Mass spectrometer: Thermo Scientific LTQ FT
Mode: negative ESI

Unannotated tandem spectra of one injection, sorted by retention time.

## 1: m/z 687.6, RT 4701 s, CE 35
642.5[5], 641.5[100], 452.3[2], 281.3[3], 255.2[3]
253.2[9]

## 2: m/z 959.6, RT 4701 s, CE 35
913.1[100], 657.1[4], 635.2[4]

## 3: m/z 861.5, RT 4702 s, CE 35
816.5[40], 815.5[49], 814.5[100], 813.0[25], 800.3[13]
793.6[41], 792.4[36], 791.4[38], 771.2[14], 550.3[15]

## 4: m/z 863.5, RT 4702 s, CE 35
844.4[35], 843.4[29], 819.0[33], 817.2[25], 816.4[55]
815.4[100], 794.4[35], 793.3[28], 727.0[23], 708.7[19]

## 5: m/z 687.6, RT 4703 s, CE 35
642.6[2], 641.6[100], 452.2[2], 281.2[2], 255.2[3]
253.2[9]

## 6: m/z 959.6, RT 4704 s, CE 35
913.1[100], 657.0[3], 635.1[4]

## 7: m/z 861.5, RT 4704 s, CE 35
859.6[8], 843.4[8], 816.6[15], 815.7[22], 814.5[100]
813.9[8], 813.2[11], 793.3[11], 792.0[10], 724.7[11]

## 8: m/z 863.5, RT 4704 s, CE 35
845.5[21], 818.2[41], 817.4[31], 816.5[100], 815.4[87]
795.5[43], 794.6[82], 793.6[26], 726.8[31], 622.0[32]

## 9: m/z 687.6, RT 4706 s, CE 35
642.5[2], 641.5[100], 281.3[2], 255.3[3], 253.2[8]

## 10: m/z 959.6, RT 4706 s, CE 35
913.1[100], 657.1[4], 635.1[5]

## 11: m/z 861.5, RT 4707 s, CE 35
845.5[12], 841.3[16], 816.2[32], 815.4[54], 814.4[100]
813.7[52], 793.3[18], 792.4[53], 791.6[20], 763.5[20]

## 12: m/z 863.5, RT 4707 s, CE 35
861.5[25], 844.2[18], 843.3[17], 818.4[26], 817.2[15]
816.3[100], 815.2[77], 795.7[14], 793.2[38], 727.0[35]

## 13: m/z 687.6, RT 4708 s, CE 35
642.5[2], 641.5[100], 281.3[2], 255.3[2], 253.3[8]

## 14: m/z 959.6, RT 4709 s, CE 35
913.1[100], 657.1[3], 635.0[5]

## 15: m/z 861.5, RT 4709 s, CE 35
845.3[23], 841.5[15], 817.4[18], 816.2[14], 815.3[49]
814.4[100], 813.3[44], 793.4[17], 792.5[44], 791.5[24]

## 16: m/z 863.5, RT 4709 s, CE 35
846.6[23], 844.3[23], 843.0[14], 817.6[17], 816.5[55]
815.4[100], 794.5[25], 726.8[14], 725.7[15], 623.0[18]

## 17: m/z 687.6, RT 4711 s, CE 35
642.5[5], 641.5[100], 281.3[2], 255.3[3], 253.2[9]

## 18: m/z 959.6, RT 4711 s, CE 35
913.1[100], 657.1[3], 635.1[4]

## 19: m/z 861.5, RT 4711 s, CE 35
859.4[11], 817.3[25], 816.3[15], 815.4[81], 814.4[100]
813.3[16], 793.5[20], 792.3[21], 791.3[18], 723.7[14]

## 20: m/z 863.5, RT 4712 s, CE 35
844.4[33], 818.4[35], 816.8[60], 815.8[100], 815.1[83]
795.9[53], 794.7[35], 793.7[44], 726.4[34], 621.4[30]

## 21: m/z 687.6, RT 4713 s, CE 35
642.4[4], 641.5[100], 281.3[3], 255.2[3], 253.1[9]

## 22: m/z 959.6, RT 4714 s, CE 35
913.2[100], 912.6[18], 657.0[4], 635.1[4]

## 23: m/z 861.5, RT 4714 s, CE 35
841.2[17], 816.3[16], 815.5[40], 814.4[100], 813.1[20]
793.1[17], 792.4[12], 791.2[22], 725.4[10], 724.2[10]

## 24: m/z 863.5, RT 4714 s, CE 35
845.3[21], 844.3[28], 843.2[30], 818.1[21], 817.4[27]
816.3[37], 815.5[100], 796.3[46], 794.9[22], 793.4[36]

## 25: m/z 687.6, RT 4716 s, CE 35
642.7[8], 641.5[100], 281.3[3], 255.3[3], 253.1[8]

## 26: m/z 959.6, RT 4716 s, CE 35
913.2[100], 912.6[10], 657.0[4], 635.1[4]

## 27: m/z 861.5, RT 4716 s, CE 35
843.5[20], 816.3[29], 815.3[91], 814.3[100], 813.5[16]
792.3[45], 791.4[15], 776.6[10], 766.3[9], 725.4[15]

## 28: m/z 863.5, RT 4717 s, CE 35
845.6[23], 844.3[22], 843.3[25], 817.9[23], 816.6[19]
815.4[100], 795.2[15], 794.0[35], 793.2[19], 726.5[19]

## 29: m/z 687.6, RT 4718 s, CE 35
641.5[100], 281.2[3], 255.2[3], 253.2[8]

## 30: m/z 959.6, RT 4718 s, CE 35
913.1[100], 657.0[4], 635.1[3]

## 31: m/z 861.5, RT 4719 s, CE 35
843.0[14], 815.5[63], 814.3[100], 794.5[23], 793.4[27]
792.6[21], 791.8[21], 724.6[13], 723.6[17], 579.3[14]

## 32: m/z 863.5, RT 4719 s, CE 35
844.2[31], 843.4[19], 842.7[26], 817.7[21], 816.4[41]
815.7[100], 815.1[45], 728.0[15], 727.0[36], 726.3[15]

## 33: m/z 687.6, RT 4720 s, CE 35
642.6[5], 641.5[100], 281.3[2], 255.2[4], 253.2[8]

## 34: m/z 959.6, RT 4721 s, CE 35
913.1[100], 657.0[3], 635.1[3]

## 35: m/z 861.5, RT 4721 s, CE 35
843.2[16], 815.4[66], 814.4[100], 813.6[12], 813.0[32]
793.5[37], 792.4[32], 791.1[12], 766.4[18], 706.6[15]

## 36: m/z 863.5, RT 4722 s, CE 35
845.3[16], 843.2[14], 816.6[27], 815.5[100], 796.1[15]
793.4[20], 727.1[12], 725.6[23], 621.3[27], 618.6[20]

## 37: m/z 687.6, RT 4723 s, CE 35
642.6[2], 641.5[100], 452.3[2], 281.3[3], 255.3[4]
253.2[9]

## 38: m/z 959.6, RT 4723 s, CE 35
913.1[100], 657.1[4], 635.0[3]

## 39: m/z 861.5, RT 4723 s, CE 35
844.4[14], 842.9[14], 817.2[11], 816.0[19], 815.3[58]
814.3[100], 813.0[15], 791.9[23], 766.4[14], 725.7[12]

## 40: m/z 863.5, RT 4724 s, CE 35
844.9[40], 843.8[49], 817.8[37], 816.4[49], 815.4[100]
794.7[41], 793.4[28], 726.8[40], 725.6[25], 703.4[22]

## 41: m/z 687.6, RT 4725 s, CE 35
642.6[6], 641.5[100], 281.3[2], 255.3[3], 253.2[9]

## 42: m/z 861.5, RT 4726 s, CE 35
845.3[8], 842.8[8], 816.5[13], 815.5[43], 814.3[100]
813.1[11], 792.5[17], 791.4[12], 788.1[9], 621.4[13]

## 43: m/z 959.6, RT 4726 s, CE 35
913.1[100], 657.0[3], 635.1[4]

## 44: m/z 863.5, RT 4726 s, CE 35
861.9[24], 845.4[30], 844.3[41], 843.2[32], 817.5[41]
816.6[67], 815.5[100], 794.5[34], 793.5[28], 726.9[28]

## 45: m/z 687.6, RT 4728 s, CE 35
642.5[3], 641.5[100], 281.2[3], 255.3[3], 253.2[9]

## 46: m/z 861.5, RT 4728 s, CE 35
843.2[25], 841.1[23], 815.4[86], 814.4[100], 813.7[56]
792.3[41], 791.2[29], 725.5[20], 724.3[24], 621.3[30]

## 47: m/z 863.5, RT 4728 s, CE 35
847.1[33], 845.8[32], 844.1[68], 843.1[44], 818.6[29]
817.6[37], 816.8[51], 815.3[100], 794.9[35], 794.3[35]

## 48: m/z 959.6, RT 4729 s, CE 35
913.1[100], 657.1[3], 635.0[3]

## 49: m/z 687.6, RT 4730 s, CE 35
642.5[3], 641.5[100], 281.2[3], 255.2[3], 253.2[10]

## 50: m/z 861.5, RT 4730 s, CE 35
845.1[12], 843.3[28], 816.2[20], 815.4[54], 814.4[100]
813.4[14], 793.6[11], 791.4[19], 623.4[12], 621.3[11]

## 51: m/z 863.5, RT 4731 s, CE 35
845.1[28], 844.1[23], 826.7[24], 816.8[38], 815.5[100]
795.4[13], 794.4[21], 793.5[17], 725.7[31], 621.7[15]

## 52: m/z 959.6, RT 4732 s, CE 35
913.1[100], 657.0[4], 635.1[4]

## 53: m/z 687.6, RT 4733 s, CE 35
641.6[100], 281.2[2], 255.3[3], 253.2[9]

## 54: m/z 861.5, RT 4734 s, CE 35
842.5[26], 816.2[18], 815.5[63], 814.4[100], 813.5[18]
793.5[22], 792.2[19], 791.4[15], 766.3[13], 723.1[13]

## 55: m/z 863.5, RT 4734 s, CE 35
845.4[24], 844.3[26], 817.4[34], 816.2[32], 815.3[100]
796.4[28], 794.3[44], 793.6[35], 727.5[26], 726.0[16]

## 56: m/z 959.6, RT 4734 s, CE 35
913.1[100], 657.0[4], 635.2[4]

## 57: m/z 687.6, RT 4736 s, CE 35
642.5[2], 641.5[100], 281.2[3], 255.2[3], 253.2[9]

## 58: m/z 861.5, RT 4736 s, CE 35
846.7[10], 844.3[9], 843.5[9], 816.7[15], 815.5[58]
814.4[100], 813.6[28], 800.7[15], 792.2[26], 621.1[20]

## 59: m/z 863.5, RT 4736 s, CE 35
844.3[28], 843.3[27], 817.4[25], 816.5[33], 815.6[100]
796.2[17], 795.2[20], 726.7[33], 725.7[12], 623.1[14]

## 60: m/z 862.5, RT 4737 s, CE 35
847.1[18], 845.1[14], 843.1[18], 816.5[33], 815.4[100]
814.5[86], 795.0[16], 793.4[16], 792.3[25], 621.4[18]

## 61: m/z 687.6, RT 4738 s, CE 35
642.4[2], 641.5[100], 281.1[3], 255.2[4], 253.2[10]

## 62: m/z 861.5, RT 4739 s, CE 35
816.6[13], 815.4[59], 814.4[100], 813.3[28], 792.5[17]
791.7[24], 776.2[20], 766.4[14], 725.8[22], 621.4[14]

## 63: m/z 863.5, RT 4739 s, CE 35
845.6[20], 844.8[23], 843.2[34], 817.4[37], 816.4[48]
815.6[100], 796.3[18], 695.3[20], 621.3[18], 345.0[14]

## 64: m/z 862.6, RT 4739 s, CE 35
845.3[18], 843.3[23], 825.6[15], 816.5[26], 815.5[100]
814.4[89], 793.4[16], 792.3[12], 766.4[10], 725.6[24]

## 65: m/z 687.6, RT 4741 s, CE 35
641.5[100], 281.3[3], 255.3[3], 253.1[9]

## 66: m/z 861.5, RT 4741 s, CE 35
846.4[11], 843.4[11], 816.5[12], 815.5[49], 814.3[100]
813.4[24], 793.6[12], 791.7[18], 766.3[12], 725.7[20]

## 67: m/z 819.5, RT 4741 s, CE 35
774.1[3], 772.9[79], 751.1[2], 750.1[3], 749.2[6]
688.3[5], 512.9[24], 495.0[2], 278.2[2], 277.2[100]

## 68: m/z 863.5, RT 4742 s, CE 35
847.5[16], 844.4[27], 826.6[12], 817.6[19], 816.4[49]
815.5[100], 794.2[33], 793.4[15], 725.7[24], 621.7[16]

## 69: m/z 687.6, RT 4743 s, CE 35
641.5[100], 281.2[3], 255.1[3], 253.3[9]

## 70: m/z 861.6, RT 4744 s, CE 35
843.5[20], 841.1[14], 816.5[23], 815.4[40], 814.3[100]
813.6[41], 793.9[15], 791.7[23], 766.3[13], 723.9[13]

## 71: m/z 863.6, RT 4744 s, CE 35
845.4[21], 844.4[29], 816.4[40], 815.4[100], 796.3[18]
795.5[21], 794.4[21], 793.3[26], 727.1[31], 725.6[28]

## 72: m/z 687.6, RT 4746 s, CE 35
642.6[7], 641.5[100], 281.2[2], 255.2[3], 253.2[9]

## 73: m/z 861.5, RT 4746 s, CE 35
845.1[13], 816.5[18], 815.4[67], 814.3[100], 793.4[17]
792.1[20], 791.1[9], 639.4[14], 622.5[15], 547.2[10]

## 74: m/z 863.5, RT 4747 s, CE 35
845.2[23], 844.4[41], 843.6[36], 842.8[29], 817.4[27]
816.7[52], 815.7[100], 815.1[56], 725.8[20], 401.2[39]

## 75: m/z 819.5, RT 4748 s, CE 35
773.1[64], 772.4[5], 749.0[2], 688.4[3], 512.9[17]
277.1[100]

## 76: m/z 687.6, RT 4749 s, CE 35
641.6[100], 281.3[3], 255.2[3], 253.3[9]

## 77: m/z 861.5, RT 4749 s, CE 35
816.1[10], 815.5[31], 814.4[100], 813.6[47], 799.3[12]
793.0[14], 791.9[48], 725.7[16], 723.9[11], 581.4[12]

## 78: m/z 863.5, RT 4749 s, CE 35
847.4[22], 845.4[21], 843.0[38], 820.2[14], 817.2[24]
816.3[38], 815.4[100], 793.6[33], 727.3[16], 726.0[24]

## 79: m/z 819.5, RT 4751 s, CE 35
773.0[67], 748.9[3], 688.3[2], 513.0[23], 277.1[100]

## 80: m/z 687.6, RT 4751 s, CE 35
641.5[100], 281.3[2], 255.2[3], 253.2[9]

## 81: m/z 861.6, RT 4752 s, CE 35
843.3[11], 815.6[37], 814.9[20], 814.3[100], 793.3[10]
792.4[16], 791.5[9], 787.1[9], 723.5[8], 704.8[10]

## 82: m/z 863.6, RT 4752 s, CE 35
844.4[21], 843.3[23], 817.7[15], 816.6[61], 815.4[100]
794.0[16], 727.6[13], 726.9[18], 679.5[11], 621.3[10]

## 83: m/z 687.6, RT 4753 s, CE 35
642.5[3], 641.5[100], 281.3[2], 255.3[4], 253.2[8]

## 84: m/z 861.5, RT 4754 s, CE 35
859.5[26], 845.2[24], 843.4[30], 815.3[41], 814.3[100]
813.2[21], 793.1[22], 791.3[17], 775.2[22], 770.7[22]

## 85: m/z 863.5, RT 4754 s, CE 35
845.3[26], 844.2[38], 817.3[31], 816.1[91], 815.2[100]
794.0[33], 726.7[34], 725.7[49], 621.4[41], 584.2[28]

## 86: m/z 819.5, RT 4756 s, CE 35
772.9[69], 513.0[22], 277.1[100]

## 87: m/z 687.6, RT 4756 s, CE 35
641.6[100], 281.3[2], 255.3[3], 253.3[9]

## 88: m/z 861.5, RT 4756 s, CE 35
843.0[16], 816.4[10], 815.5[25], 814.4[100], 805.4[10]
793.4[16], 791.2[9], 780.0[10], 775.6[10], 765.9[12]

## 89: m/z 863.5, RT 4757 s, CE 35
849.6[18], 847.1[15], 846.2[17], 844.4[35], 843.1[26]
816.7[30], 815.6[100], 796.4[40], 793.9[24], 726.8[20]

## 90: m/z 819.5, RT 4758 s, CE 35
772.9[76], 513.0[21], 277.2[100]

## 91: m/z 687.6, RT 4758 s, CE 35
642.6[2], 641.5[100], 281.3[3], 255.2[3], 253.2[9]

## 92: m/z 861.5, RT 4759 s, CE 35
843.3[24], 816.5[11], 815.5[37], 814.5[100], 813.4[20]
800.7[14], 792.3[38], 791.4[12], 622.8[15], 453.6[13]

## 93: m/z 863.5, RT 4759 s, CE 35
845.5[17], 844.4[51], 843.5[17], 816.8[53], 815.7[100]
814.9[26], 727.4[20], 726.8[25], 625.2[16], 622.2[25]

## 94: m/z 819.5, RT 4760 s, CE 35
772.9[71], 513.1[21], 277.2[100]

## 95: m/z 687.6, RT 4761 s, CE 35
642.4[2], 641.5[100], 281.2[2], 255.2[3], 253.2[9]

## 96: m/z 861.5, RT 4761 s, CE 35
845.5[31], 843.5[26], 841.7[21], 815.5[43], 814.3[100]
793.6[16], 791.0[15], 724.7[13], 723.4[12], 640.2[12]

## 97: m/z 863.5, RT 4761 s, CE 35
847.3[20], 845.5[35], 844.2[86], 817.6[32], 816.6[91]
815.4[100], 725.6[54], 679.5[26], 621.5[22], 582.6[19]

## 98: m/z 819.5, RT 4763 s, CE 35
773.0[71], 513.0[20], 277.2[100]

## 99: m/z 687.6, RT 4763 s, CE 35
642.6[6], 641.5[100], 452.2[2], 281.2[2], 255.2[3]
253.2[10]

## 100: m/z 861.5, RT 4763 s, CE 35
846.6[11], 818.1[11], 815.4[46], 814.4[100], 812.9[12]
793.3[22], 792.2[8], 725.8[9], 708.8[11], 621.4[8]

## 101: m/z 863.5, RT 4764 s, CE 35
862.0[17], 845.4[33], 844.5[43], 843.4[29], 816.4[68]
815.5[100], 796.1[25], 795.0[26], 622.5[21], 621.7[19]

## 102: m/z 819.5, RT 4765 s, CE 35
772.9[72], 513.0[21], 277.2[100]

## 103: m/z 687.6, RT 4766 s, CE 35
641.5[100], 452.2[2], 281.2[3], 255.1[4], 253.1[8]

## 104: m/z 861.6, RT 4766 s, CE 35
838.1[13], 815.4[41], 814.4[100], 813.5[35], 793.3[28]
792.2[17], 791.5[37], 779.9[16], 723.3[15], 602.4[12]

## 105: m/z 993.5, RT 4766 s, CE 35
947.1[16], 946.0[17], 945.0[40], 924.4[36], 923.5[38]
906.9[15], 903.1[20], 348.8[42], 347.8[100], 303.9[16]

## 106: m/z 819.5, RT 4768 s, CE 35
772.9[68], 772.3[4], 513.0[26], 277.3[100]

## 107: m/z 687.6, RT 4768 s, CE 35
641.5[100], 281.2[2], 255.2[3], 253.3[9]

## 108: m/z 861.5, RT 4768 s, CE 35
816.5[22], 815.4[42], 814.3[100], 813.2[22], 793.1[27]
724.3[10], 622.3[19], 621.5[8], 504.7[10], 343.1[9]

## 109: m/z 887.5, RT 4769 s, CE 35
869.4[22], 843.2[21], 840.3[52], 839.4[100], 832.5[70]
831.6[83], 818.2[46], 649.4[51], 645.1[32], 347.7[40]

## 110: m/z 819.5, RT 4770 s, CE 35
773.1[61], 772.4[6], 513.0[23], 277.1[100]

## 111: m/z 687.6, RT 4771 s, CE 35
641.5[100], 281.2[2], 255.2[3], 253.2[8]

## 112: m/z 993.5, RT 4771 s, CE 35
991.4[22], 945.2[42], 936.2[20], 925.4[18], 924.2[23]
923.1[19], 855.0[15], 350.0[13], 348.8[28], 347.9[100]

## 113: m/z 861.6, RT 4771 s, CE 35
841.7[22], 815.4[100], 814.5[87], 813.8[39], 793.5[33]
791.3[20], 723.9[20], 691.7[14], 621.1[18], 581.3[19]

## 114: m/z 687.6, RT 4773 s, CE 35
642.5[2], 641.5[100], 281.3[3], 255.2[3], 253.2[9]

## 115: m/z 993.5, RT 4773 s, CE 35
948.3[20], 946.9[30], 945.2[43], 925.3[69], 924.2[58]
923.1[48], 819.5[18], 348.9[60], 347.9[100], 304.0[42]

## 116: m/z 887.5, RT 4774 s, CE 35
854.6[28], 849.3[23], 841.3[34], 840.5[50], 839.6[66]
831.5[100], 825.3[26], 649.3[83], 645.4[33], 347.8[60]

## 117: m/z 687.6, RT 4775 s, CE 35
642.5[3], 641.5[100], 452.3[2], 281.2[2], 255.3[3]
253.3[10]

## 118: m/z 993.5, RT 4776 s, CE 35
991.4[20], 946.5[19], 945.8[31], 944.9[70], 924.4[20]
923.7[21], 923.0[23], 598.5[16], 348.9[54], 347.9[100]
